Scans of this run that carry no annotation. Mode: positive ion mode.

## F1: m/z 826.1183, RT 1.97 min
146.060: 3 / 188.070: 37
189.074: 5 / 205.097: 20
622.029: 100 / 623.031: 14
624.037: 4

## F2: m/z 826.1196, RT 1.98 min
188.071: 37 / 189.074: 5
205.097: 17 / 622.029: 100
623.031: 18

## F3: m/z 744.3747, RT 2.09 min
120.059: 10 / 167.090: 8
188.073: 8 / 191.119: 12
192.102: 16 / 209.129: 9
215.135: 22 / 227.146: 9
230.118: 11 / 237.123: 13
240.096: 13 / 283.068: 10
291.147: 17 / 378.176: 10
421.261: 10 / 424.448: 11
428.253: 9 / 430.202: 16
446.202: 16 / 458.209: 14
476.215: 33 / 514.905: 8
527.308: 9 / 543.678: 8
567.722: 10 / 582.314: 11
595.269: 11 / 614.313: 8
622.031: 8 / 625.676: 8
660.328: 40 / 661.341: 11
690.341: 100 / 691.345: 27
708.364: 21 / 726.382: 11

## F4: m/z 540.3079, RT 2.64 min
86.096: 19 / 120.081: 4
129.103: 4 / 141.101: 8
155.118: 15 / 167.118: 5
169.135: 5 / 183.112: 10
183.147: 4 / 195.115: 4
200.140: 77 / 201.143: 7
211.143: 6 / 212.102: 4
215.139: 100 / 216.140: 15
228.134: 15 / 229.156: 6
264.123: 7 / 272.160: 4
294.182: 4 / 308.196: 17
312.191: 5 / 313.151: 5
316.189: 11 / 391.238: 6
409.245: 12 / 417.739: 4
426.267: 5 / 454.236: 10
502.253: 6 / 519.289: 5
520.274: 4 / 523.286: 4
537.305: 14 / 538.304: 5

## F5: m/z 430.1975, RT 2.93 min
86.097: 13 / 102.056: 8
120.077: 8 / 131.087: 5
133.102: 5 / 169.102: 5
195.076: 5 / 205.099: 6
211.144: 6 / 227.103: 6
227.175: 4 / 270.134: 10
287.156: 10 / 300.132: 5
310.163: 31 / 316.143: 20
323.131: 9 / 351.685: 9
357.664: 5 / 365.681: 8
371.657: 7 / 374.735: 5
379.198: 7 / 380.182: 5
380.663: 100 / 381.164: 50
381.666: 10 / 383.164: 10
408.199: 6 / 410.276: 4
423.197: 11 / 428.232: 9
430.197: 54

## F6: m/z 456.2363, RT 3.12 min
84.083: 3 / 86.095: 5
116.058: 4 / 120.080: 13
136.075: 100 / 137.082: 18
199.109: 3 / 199.124: 4
217.137: 9 / 219.150: 5
229.117: 3 / 229.154: 6
235.145: 26 / 236.150: 5
244.135: 3 / 246.134: 5
263.138: 5 / 286.178: 7
325.173: 4 / 344.175: 3
383.231: 4 / 384.233: 6
405.216: 13 / 439.195: 6

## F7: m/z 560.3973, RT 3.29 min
86.095: 20 / 110.070: 13
117.110: 11 / 120.083: 19
126.056: 15 / 129.098: 20
132.095: 16 / 136.078: 16
154.103: 12 / 155.082: 16
167.083: 13 / 171.148: 19
177.051: 17 / 180.082: 14
201.118: 14 / 216.032: 12
217.133: 20 / 234.126: 12
245.104: 11 / 286.126: 11
292.200: 11 / 311.171: 11
317.110: 17 / 332.176: 13
337.130: 29 / 337.225: 18
342.184: 22 / 387.218: 11
393.090: 12 / 451.235: 21
455.264: 32 / 456.265: 23
472.290: 14 / 486.278: 11
527.960: 16 / 560.394: 100

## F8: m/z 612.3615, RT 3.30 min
86.096: 37 / 118.083: 13
120.079: 25 / 121.084: 17
129.109: 20 / 136.070: 15
171.147: 64 / 189.085: 22
189.131: 13 / 197.129: 24
198.123: 14 / 199.105: 19
199.145: 53 / 200.110: 14
200.143: 22 / 201.123: 25
217.139: 20 / 227.103: 74
229.120: 26 / 245.116: 100
247.124: 21 / 296.200: 17
298.216: 17 / 299.214: 14
326.168: 19 / 328.128: 14
342.184: 45 / 344.179: 71
345.189: 39 / 358.897: 15
455.257: 27 / 472.289: 18
473.296: 19 / 492.337: 17
583.327: 58 / 584.326: 22

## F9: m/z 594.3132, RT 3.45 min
86.096: 22 / 99.090: 8
102.056: 7 / 131.116: 7
138.066: 9 / 148.060: 7
152.894: 8 / 210.096: 7
241.159: 14 / 243.142: 7
245.111: 100 / 246.116: 18
247.086: 7 / 261.148: 8
297.178: 7 / 304.153: 7
324.898: 8 / 326.181: 7
339.180: 7 / 342.181: 14
343.171: 10 / 347.133: 7
408.179: 7 / 424.144: 8
435.744: 8 / 455.266: 29
456.265: 10 / 457.280: 8
464.724: 8 / 474.787: 8
483.127: 7 / 556.353: 9
564.270: 10 / 578.839: 9
583.314: 21 / 584.323: 9

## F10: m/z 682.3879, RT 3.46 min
120.078: 15 / 129.103: 13
136.077: 10 / 169.131: 16
197.126: 12 / 203.110: 9
207.110: 8 / 226.117: 14
229.153: 8 / 230.118: 10
263.137: 46 / 282.116: 10
296.198: 18 / 309.205: 8
313.190: 12 / 343.165: 9
360.192: 100 / 361.193: 22
381.249: 7 / 413.176: 7
425.251: 8 / 453.249: 21
459.250: 8 / 467.761: 7
492.323: 8 / 540.277: 9
548.805: 7 / 563.793: 7
583.663: 9 / 625.355: 8
636.342: 13 / 637.337: 13
640.345: 8 / 654.363: 9
679.363: 10 / 680.556: 8

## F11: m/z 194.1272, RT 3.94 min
107.048: 81 / 108.050: 8
110.907: 5 / 117.023: 6
122.098: 7 / 128.952: 6
135.044: 100 / 136.046: 10
140.952: 6 / 141.979: 6
152.864: 5 / 166.116: 7
168.926: 6 / 169.136: 10
171.044: 7 / 186.929: 4

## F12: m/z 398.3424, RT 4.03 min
84.956: 6 / 115.960: 7
125.990: 5 / 131.970: 4
133.014: 5 / 133.976: 10
143.121: 3 / 149.094: 5
152.985: 5 / 162.917: 4
174.022: 6 / 182.941: 6
186.830: 4 / 194.999: 5
201.999: 5 / 215.032: 5
227.003: 4 / 229.051: 4
234.952: 5 / 247.112: 4
269.938: 5 / 292.948: 5
294.865: 4 / 297.897: 5
305.981: 8 / 311.170: 4
330.956: 3 / 333.957: 5
336.982: 7 / 353.184: 5
354.899: 5 / 367.890: 3
373.968: 6 / 383.160: 4
383.693: 4 / 398.345: 100

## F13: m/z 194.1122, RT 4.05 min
84.959: 16 / 93.008: 10
96.994: 6 / 98.059: 15
107.048: 32 / 107.962: 5
108.052: 12 / 133.939: 7
135.044: 100 / 139.096: 9
141.023: 7

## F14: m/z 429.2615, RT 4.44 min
86.095: 8 / 91.980: 9
123.007: 9 / 146.057: 9
152.012: 9 / 152.955: 9
171.077: 9 / 196.971: 6
214.932: 14 / 220.968: 8
227.143: 9 / 235.118: 11
244.906: 15 / 245.116: 6
256.995: 7 / 260.142: 8
274.973: 9 / 303.062: 7
311.178: 6 / 319.245: 6
328.864: 10 / 332.146: 9
347.072: 8 / 348.148: 7
359.012: 8 / 360.870: 11
369.218: 15 / 370.925: 5
371.143: 6 / 393.876: 6
418.772: 8 / 429.259: 100

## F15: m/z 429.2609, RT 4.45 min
86.095: 8 / 102.055: 3
123.043: 5 / 165.989: 4
168.938: 3 / 196.060: 4
196.090: 4 / 198.133: 4
201.090: 4 / 208.075: 4
217.117: 4 / 219.083: 5
232.129: 2 / 244.879: 4
247.990: 4 / 255.081: 2
262.879: 3 / 289.995: 2
335.878: 3 / 359.925: 5
363.161: 5 / 379.961: 4
397.236: 4 / 403.116: 3
427.255: 5 / 429.261: 100

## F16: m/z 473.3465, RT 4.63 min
84.081: 10 / 90.974: 7
95.010: 7 / 96.079: 8
188.147: 8 / 200.953: 8
201.010: 8 / 208.997: 6
210.082: 10 / 219.097: 9
274.931: 7 / 275.134: 9
287.102: 8 / 299.997: 7
302.174: 9 / 310.921: 5
318.120: 7 / 338.162: 5
341.155: 9 / 358.933: 10
372.786: 7 / 391.810: 6
431.172: 11 / 448.981: 7
460.000: 10 / 473.350: 100

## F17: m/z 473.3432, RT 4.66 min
90.978: 6 / 136.012: 6
136.102: 10 / 157.078: 5
174.011: 8 / 193.071: 8
210.960: 4 / 224.899: 6
224.924: 9 / 235.019: 11
239.049: 6 / 263.983: 7
272.912: 8 / 288.920: 5
298.977: 4 / 317.007: 6
318.132: 6 / 330.742: 4
334.864: 9 / 394.142: 8
414.258: 6 / 429.263: 7
449.286: 9 / 470.414: 6
473.345: 100

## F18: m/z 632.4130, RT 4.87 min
337.248: 4 / 355.264: 100
356.266: 25 / 357.269: 4
373.275: 20 / 374.277: 8
431.276: 14 / 447.244: 12
448.245: 3 / 465.252: 22
466.255: 5 / 483.260: 5

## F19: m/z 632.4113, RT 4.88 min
245.153: 3 / 337.251: 4
355.263: 100 / 356.266: 29
357.273: 4 / 373.274: 24
374.277: 4 / 431.276: 11
447.244: 11 / 448.244: 5
465.253: 27 / 466.256: 6
483.264: 5

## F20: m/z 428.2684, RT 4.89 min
147.117: 5 / 199.150: 4
213.166: 3 / 245.152: 8
337.253: 5 / 355.263: 100
356.265: 31 / 373.273: 8
411.225: 5

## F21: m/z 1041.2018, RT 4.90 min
355.266: 34 / 356.264: 9
373.274: 58 / 374.276: 19
391.287: 7 / 428.263: 3
596.399: 4 / 614.398: 8
615.396: 4 / 623.410: 14
623.908: 15 / 624.414: 5
632.412: 100 / 632.915: 88
633.414: 29 / 633.918: 8
634.413: 4 / 799.579: 9
800.571: 4 / 817.581: 26
818.589: 19 / 819.589: 3
836.559: 15 / 837.059: 9
837.541: 6 / 839.557: 3
855.531: 73 / 856.528: 30
857.529: 11

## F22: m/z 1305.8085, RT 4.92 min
373.275: 3 / 431.271: 6
489.236: 100 / 490.237: 25
491.233: 30 / 492.237: 10
861.540: 10 / 862.553: 7
897.521: 39 / 898.531: 22
899.531: 14 / 900.528: 7

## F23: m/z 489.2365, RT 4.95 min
80.947: 35 / 82.945: 27
133.103: 9 / 140.066: 9
182.122: 6 / 193.153: 6
210.138: 8 / 227.173: 6
247.064: 7 / 255.199: 13
279.198: 8 / 305.118: 7
307.053: 7 / 355.257: 8
393.214: 13 / 395.246: 6
411.215: 6 / 412.218: 7
429.230: 22 / 430.236: 11
431.224: 8 / 431.279: 60
432.281: 26 / 433.239: 22
435.247: 13 / 447.240: 70
448.241: 18 / 450.287: 6
453.258: 75 / 454.265: 20
455.269: 12 / 456.250: 12
456.745: 8 / 465.252: 100
466.260: 13 / 483.260: 8

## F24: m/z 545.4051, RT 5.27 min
90.978: 19 / 104.107: 7
115.087: 9 / 133.965: 10
200.955: 21 / 205.004: 10
220.021: 6 / 232.929: 14
246.896: 9 / 248.917: 10
266.927: 10 / 274.970: 18
278.844: 10 / 310.862: 10
316.869: 6 / 342.888: 10
362.891: 7 / 376.890: 14
435.042: 9 / 441.917: 9
444.706: 12 / 453.889: 14
458.783: 15 / 459.861: 10
465.256: 10 / 491.222: 10
493.991: 9 / 526.218: 7
526.349: 12 / 545.398: 100

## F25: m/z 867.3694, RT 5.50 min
155.082: 5 / 189.088: 7
214.117: 4 / 226.952: 8
264.928: 4 / 366.911: 4
371.120: 4 / 403.196: 3
409.952: 3 / 418.959: 5
437.192: 8 / 453.113: 7
453.167: 100 / 454.172: 40
455.172: 18 / 482.865: 3
504.910: 3 / 531.940: 5
550.846: 4 / 554.830: 4
560.769: 3 / 570.844: 3
580.916: 6 / 585.826: 4
596.795: 4 / 610.772: 3
618.851: 4 / 634.953: 4
638.978: 4 / 729.207: 3
841.158: 7

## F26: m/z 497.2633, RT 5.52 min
79.902: 6 / 82.946: 10
83.060: 8 / 114.004: 11
158.962: 28 / 161.007: 15
168.093: 9 / 170.854: 9
186.908: 7 / 217.083: 6
230.037: 9 / 232.915: 9
240.915: 9 / 251.062: 6
261.012: 9 / 268.897: 6
293.039: 6 / 300.899: 8
310.923: 9 / 315.021: 12
316.866: 6 / 327.129: 9
437.198: 100 / 438.196: 28
453.254: 7 / 458.552: 7
471.166: 5

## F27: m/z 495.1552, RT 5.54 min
80.947: 12 / 83.060: 39
90.975: 14 / 98.972: 9
152.991: 5 / 158.966: 6
164.934: 7 / 185.015: 7
197.078: 10 / 216.027: 7
220.939: 5 / 226.010: 8
226.908: 6 / 233.919: 6
242.954: 6 / 254.947: 5
269.082: 12 / 272.876: 8
282.819: 5 / 292.877: 4
300.897: 9 / 323.020: 9
334.908: 7 / 340.895: 3
341.162: 5 / 342.840: 4
391.805: 6 / 403.202: 5
423.934: 6 / 437.192: 100
438.200: 15 / 438.928: 3
449.829: 3 / 460.995: 4
465.251: 16 / 489.180: 7

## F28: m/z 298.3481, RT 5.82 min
85.100: 14 / 102.129: 7
123.118: 11 / 148.120: 6
186.219: 86 / 186.920: 6
188.233: 6 / 194.949: 6
216.109: 8 / 240.941: 8
269.112: 8 / 282.278: 6
298.349: 100

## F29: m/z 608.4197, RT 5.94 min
221.158: 3 / 229.194: 3
275.198: 3 / 321.257: 4
339.267: 4 / 357.278: 100
358.280: 21 / 359.281: 3
412.274: 6 / 431.248: 13
449.258: 20 / 450.263: 5
467.268: 12

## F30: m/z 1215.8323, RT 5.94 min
431.255: 10 / 432.260: 3
437.267: 5 / 823.540: 100
824.542: 54 / 825.548: 17
826.545: 4 / 829.553: 16
830.561: 3

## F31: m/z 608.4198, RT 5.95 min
147.119: 4 / 163.149: 3
175.147: 3 / 189.165: 4
215.181: 4 / 221.157: 3
229.197: 4 / 247.169: 5
261.186: 6 / 275.203: 6
339.269: 8 / 357.279: 100
358.281: 38 / 394.262: 5
403.269: 4 / 412.278: 8
413.234: 5 / 421.281: 4
431.248: 24 / 432.250: 6
449.255: 36 / 450.263: 6
467.267: 19 / 468.273: 5

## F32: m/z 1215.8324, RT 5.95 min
431.254: 9 / 437.262: 9
823.539: 100 / 824.544: 49
825.547: 15 / 826.547: 4
829.558: 25 / 830.560: 7

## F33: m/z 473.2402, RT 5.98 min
80.948: 100 / 82.945: 41
121.064: 7 / 140.066: 8
213.162: 6 / 216.923: 5
327.940: 5 / 350.167: 8
362.175: 6 / 366.993: 6
373.892: 7 / 395.226: 16
413.236: 17 / 415.281: 51
416.287: 22 / 417.321: 5
431.249: 40 / 432.248: 13
432.688: 6 / 434.293: 11
437.262: 51 / 438.268: 6
439.266: 4 / 447.205: 5
449.119: 10 / 449.262: 32
450.244: 5 / 453.251: 5
467.265: 16

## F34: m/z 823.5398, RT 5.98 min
131.087: 8 / 136.071: 8
194.115: 7 / 203.067: 7
277.176: 9 / 357.279: 9
371.215: 7 / 416.289: 7
420.948: 9 / 431.191: 7
431.248: 45 / 432.253: 17
433.292: 12 / 435.250: 17
436.243: 8 / 437.268: 69
438.267: 10 / 447.238: 15
449.164: 8 / 449.255: 48
450.250: 11 / 451.264: 12
453.210: 8 / 455.270: 12
467.265: 33 / 468.271: 12
548.240: 9 / 610.378: 7
627.891: 9 / 628.907: 9
636.781: 9 / 699.846: 9
788.078: 7 / 793.785: 8
803.516: 7 / 823.533: 100

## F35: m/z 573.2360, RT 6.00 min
95.086: 8 / 216.922: 8
224.938: 7 / 231.055: 8
236.157: 5 / 242.848: 7
288.919: 9 / 341.101: 6
357.286: 7 / 365.716: 8
368.818: 5 / 370.867: 7
386.166: 5 / 414.238: 6
415.247: 5 / 415.287: 9
431.235: 5 / 434.003: 6
437.176: 5 / 437.267: 100
438.264: 11 / 439.307: 8
449.253: 6 / 449.296: 5
455.290: 6 / 456.250: 6
457.971: 7 / 467.260: 13
487.165: 6 / 505.241: 12
512.184: 6 / 513.173: 6
517.238: 8 / 526.614: 7
530.191: 6 / 533.787: 6

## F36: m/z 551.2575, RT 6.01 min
90.978: 6 / 121.100: 5
155.081: 4 / 162.906: 8
183.965: 5 / 239.153: 4
335.147: 5 / 356.260: 5
413.271: 3 / 415.280: 6
416.290: 13 / 429.185: 4
431.241: 3 / 433.294: 4
437.265: 100 / 437.484: 4
437.682: 3 / 438.265: 24
440.259: 4 / 451.180: 6
453.296: 7 / 455.258: 3
456.283: 4 / 465.209: 5
467.267: 6 / 494.000: 5
495.204: 5 / 502.986: 4
505.251: 15 / 506.258: 4
511.255: 4 / 512.535: 3
516.226: 5 / 529.198: 3
535.215: 6 / 549.153: 5

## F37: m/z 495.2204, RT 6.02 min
80.946: 10 / 151.971: 6
220.933: 13 / 290.867: 9
312.190: 6 / 360.019: 7
366.181: 13 / 390.185: 12
414.232: 7 / 418.892: 9
432.123: 6 / 432.272: 11
437.263: 100 / 437.901: 5
438.150: 6 / 438.185: 7
438.279: 12 / 438.491: 9
439.263: 20 / 449.259: 7
451.257: 14 / 453.254: 6
465.253: 6 / 467.266: 6
495.220: 20

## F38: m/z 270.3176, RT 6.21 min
81.071: 9 / 103.996: 13
106.076: 9 / 118.968: 9
133.969: 6 / 149.057: 14
150.091: 10 / 186.218: 26
195.129: 9 / 270.315: 100

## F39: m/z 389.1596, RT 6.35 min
91.053: 9 / 92.057: 9
97.063: 8 / 107.963: 11
149.040: 11 / 154.997: 9
182.895: 7 / 184.886: 11
202.104: 9 / 211.023: 66
212.214: 7 / 213.024: 9
229.032: 32 / 230.092: 7
231.030: 8 / 247.049: 100
248.041: 8 / 249.054: 14
253.074: 15 / 256.147: 8
258.002: 5 / 265.058: 6
286.843: 8 / 287.056: 28
288.094: 8 / 298.315: 6
305.066: 52 / 306.068: 6
323.076: 45 / 324.087: 11
325.054: 13 / 328.355: 7
355.266: 5 / 369.830: 9
373.220: 9

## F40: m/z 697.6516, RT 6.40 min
80.946: 12 / 158.962: 8
181.057: 9 / 184.883: 8
191.027: 9 / 200.955: 5
207.014: 6 / 216.948: 7
221.114: 5 / 226.944: 28
230.968: 9 / 251.201: 6
254.905: 7 / 286.851: 9
288.921: 8 / 294.866: 10
294.939: 13 / 354.896: 6
360.324: 100 / 361.277: 6
361.330: 36 / 362.341: 5
404.836: 10 / 417.191: 6
429.884: 6 / 463.715: 11
492.826: 9 / 493.241: 8
520.228: 7 / 565.002: 8
646.648: 9 / 651.781: 7
694.431: 9 / 695.454: 7

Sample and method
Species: Clostridium symbiosum
Instrument: maXis
Sample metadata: extract: methanol; medium: reinforced clostridial medium with bile salts; strain: Clostridium symbiosum WAL_14673; method: polar C18 reverse phase, positive ESI, maXis Q-ToF; time: 72 h anaerobic incubation; material: bacterial culture
Title: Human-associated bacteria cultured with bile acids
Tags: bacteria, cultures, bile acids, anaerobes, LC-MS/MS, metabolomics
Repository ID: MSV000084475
